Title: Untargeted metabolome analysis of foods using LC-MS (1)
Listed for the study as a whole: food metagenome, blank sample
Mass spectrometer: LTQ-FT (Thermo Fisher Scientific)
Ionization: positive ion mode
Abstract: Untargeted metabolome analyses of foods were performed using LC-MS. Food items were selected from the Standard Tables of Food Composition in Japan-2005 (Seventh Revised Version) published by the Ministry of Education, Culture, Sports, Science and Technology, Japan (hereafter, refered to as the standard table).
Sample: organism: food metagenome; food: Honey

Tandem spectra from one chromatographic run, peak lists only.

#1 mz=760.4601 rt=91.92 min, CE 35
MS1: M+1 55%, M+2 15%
373.1174 4
567.2723 5
594.7928 5
603.4777 9
639.4283 8
640.5665 6
743.3190 100

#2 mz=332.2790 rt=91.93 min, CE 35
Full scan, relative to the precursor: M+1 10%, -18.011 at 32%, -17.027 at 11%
149.0123 61
169.0517 33
203.1659 30
213.1818 30
223.1520 38
227.1147 57
279.3423 42
314.0000 100
315.1473 78
322.8389 41

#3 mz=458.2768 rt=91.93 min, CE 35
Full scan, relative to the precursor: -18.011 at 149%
250.1717 11
312.3425 32
336.1612 10
345.1517 10
397.6940 14
411.5005 24
435.1460 19
439.1352 27
440.1174 83
440.9179 100

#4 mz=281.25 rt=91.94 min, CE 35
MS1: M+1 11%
109.1214 10
121.0050 7
135.1039 7
169.0139 9
183.1399 18
189.1257 10
223.1548 11
239.2739 38
245.2070 100
263.2477 80

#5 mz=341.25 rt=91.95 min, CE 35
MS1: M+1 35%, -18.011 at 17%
247.3125 6
323.2555 100

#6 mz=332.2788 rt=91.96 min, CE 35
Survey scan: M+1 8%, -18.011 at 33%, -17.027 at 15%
197.1887 34
203.2327 18
241.1465 39
279.2899 69
286.1025 25
287.9019 28
297.2122 33
301.0350 32
314.0686 100
314.9740 34

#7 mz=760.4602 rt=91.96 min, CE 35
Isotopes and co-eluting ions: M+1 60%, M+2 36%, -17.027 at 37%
269.2173 7
371.2825 12
372.9951 8
415.3600 5
581.1140 6
593.4408 6
639.3349 12
655.0647 6
716.4525 6
743.3892 100

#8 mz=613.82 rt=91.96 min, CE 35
358.2910 19
405.1807 23
528.3288 36
553.3798 18
560.7162 24
561.5566 39
568.0425 36
569.5076 22
595.3547 100
596.2217 43

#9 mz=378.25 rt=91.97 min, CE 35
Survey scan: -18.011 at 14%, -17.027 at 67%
241.2425 23
288.2225 23
292.1110 16
312.0447 21
318.3211 15
334.1726 17
337.0479 29
343.3175 18
359.9389 100
360.9645 71

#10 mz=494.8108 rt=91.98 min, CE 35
453.9419 100
471.4571 6

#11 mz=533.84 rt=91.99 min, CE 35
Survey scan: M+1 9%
362.3559 67
371.3825 23
428.2996 31
488.1147 22
498.2682 100
515.5605 74
516.2702 98
519.3234 20
521.8228 28
524.5026 26

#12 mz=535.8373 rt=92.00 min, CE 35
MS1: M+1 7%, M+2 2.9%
266.1821 8
324.9966 7
359.1226 9
423.9951 6
430.3057 6
488.9333 8
505.1279 100
506.1989 10
518.6833 16
519.4096 13
